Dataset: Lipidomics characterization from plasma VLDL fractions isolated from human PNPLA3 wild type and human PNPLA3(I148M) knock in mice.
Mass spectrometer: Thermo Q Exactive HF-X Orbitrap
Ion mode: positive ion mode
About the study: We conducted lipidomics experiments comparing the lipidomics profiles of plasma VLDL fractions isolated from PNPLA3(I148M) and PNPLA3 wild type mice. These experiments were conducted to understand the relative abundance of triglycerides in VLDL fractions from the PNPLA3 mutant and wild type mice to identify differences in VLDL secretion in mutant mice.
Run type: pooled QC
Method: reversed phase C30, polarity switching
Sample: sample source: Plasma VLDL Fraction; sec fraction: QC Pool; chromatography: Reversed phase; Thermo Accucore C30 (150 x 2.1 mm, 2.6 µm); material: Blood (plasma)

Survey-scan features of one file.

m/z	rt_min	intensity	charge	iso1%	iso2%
240.1822	25.44	2.9e5	-	-	-
349.2710	25.44	2.8e5	-	-	-
247.1040	25.44	2.7e5	-	-	-
317.1936	25.44	2.7e5	-	-	-
256.0870	25.44	2.6e5	-	-	-
339.2503	25.44	2.4e5	-	-	-
366.2245	25.44	2.1e5	-	-	-
268.2131	25.44	2.1e5	-	-	-
401.3023	25.44	1.8e5	-	-	-
224.1507	25.45	8.9e5	-	-	-
281.2334	25.45	7.1e5	-	-	-
347.2301	25.45	5.5e5	-	-	-
269.2335	25.45	5.1e5	-	-	-
242.1976	25.45	4.2e5	-	-	-
242.1724	25.45	3.7e5	-	-	-
305.2446	25.45	2.8e5	-	-	-
254.2054	25.45	2.0e5	-	-	-
289.2020	25.45	1.9e5	-	-	-
225.1460	25.46	1.0e6	-	-	-
271.1876	25.46	8.9e5	-	-	-
215.1616	25.46	7.9e5	-	-	-
362.1507	25.46	7.6e5	1	22	-
235.1917	25.46	5.4e5	-	-	-
311.2187	25.46	4.7e5	-	-	-
309.2396	25.46	3.3e5	-	-	-
220.1556	25.46	2.7e5	-	-	-
321.1782	25.46	2.2e5	-	-	-
355.2450	25.46	2.1e5	-	-	-
299.2078	25.46	2.1e5	-	-	-
384.2867	25.46	1.9e5	-	-	-
315.2390	25.46	1.7e5	-	-	-
230.1612	25.48	2.2e5	-	-	-
311.2552	25.48	1.7e5	-	-	-
203.1504	25.49	9.1e5	-	-	-
292.1514	25.49	4.0e5	-	-	-
273.1921	25.49	2.6e5	-	-	-
249.1458	25.51	7.4e5	-	-	-
314.1524	25.51	4.6e5	1	29	49
214.1663	25.51	1.8e5	-	-	-
327.2138	25.52	2.7e5	-	-	-
360.1581	25.52	2.5e5	-	-	-
285.2032	25.52	1.9e5	-	-	-
383.2516	25.52	1.8e5	-	-	-
221.1761	25.54	8.9e5	-	-	-
335.2551	25.54	7.0e5	-	-	-
225.1812	25.54	3.7e5	-	-	-
325.2344	25.54	2.8e5	-	-	-
291.2178	25.54	2.8e5	-	-	-
247.1765	25.54	1.7e5	-	-	-
225.1878	25.54	1.7e5	-	-	-
275.1233	25.55	7.9e5	-	-	-
253.1406	25.55	4.5e5	-	-	-
288.1777	25.55	4.2e5	-	-	-
275.1614	25.55	4.0e5	-	-	-
259.1875	25.55	3.4e5	-	-	-
298.2067	25.55	1.9e5	-	-	-
254.1974	25.55	1.7e5	-	-	-
226.1679	25.57	1.1e6	-	-	-
265.2386	25.57	1.0e6	1	20	-
246.1754	25.57	3.2e5	-	-	-
314.1929	25.57	2.7e5	-	-	-
260.1833	25.57	1.7e5	-	-	-
256.1760	25.58	3.6e5	-	-	-
248.1616	25.58	1.9e5	-	-	-
573.9004	25.60	4.2e5	-	-	-
225.1540	25.60	1.7e5	-	-	-
367.2200	25.61	1.9e5	-	-	-
252.2263	25.63	1.7e5	-	-	-
302.1931	25.64	2.6e5	-	-	-
301.1979	25.64	2.1e5	-	-	-
359.2150	25.66	1.8e5	-	-	-
251.2230	25.69	1.0e6	-	-	-
287.1824	25.69	6.0e5	-	-	-
245.0543	25.69	4.7e5	-	-	-
242.1612	25.69	3.5e5	-	-	-
294.1671	25.69	2.7e5	-	-	-
248.1057	25.72	4.1e5	-	-	-
218.0714	25.76	5.4e5	-	-	-
294.1110	25.76	3.3e5	-	-	-
220.0696	25.76	2.8e5	-	-	-
399.2443	25.76	2.3e5	-	-	-
250.1037	25.78	1.7e5	-	-	-
351.1285	25.79	2.4e5	-	-	-
247.0497	25.82	2.0e5	-	-	-
227.0904	25.84	4.0e5	-	-	-
296.9706	25.85	2.7e5	-	-	-
316.0016	25.85	2.4e5	-	-	-
225.0655	25.94	1.9e5	-	-	-
223.0700	26.05	4.4e5	-	-	-
417.1755	26.32	2.0e5	-	-	-
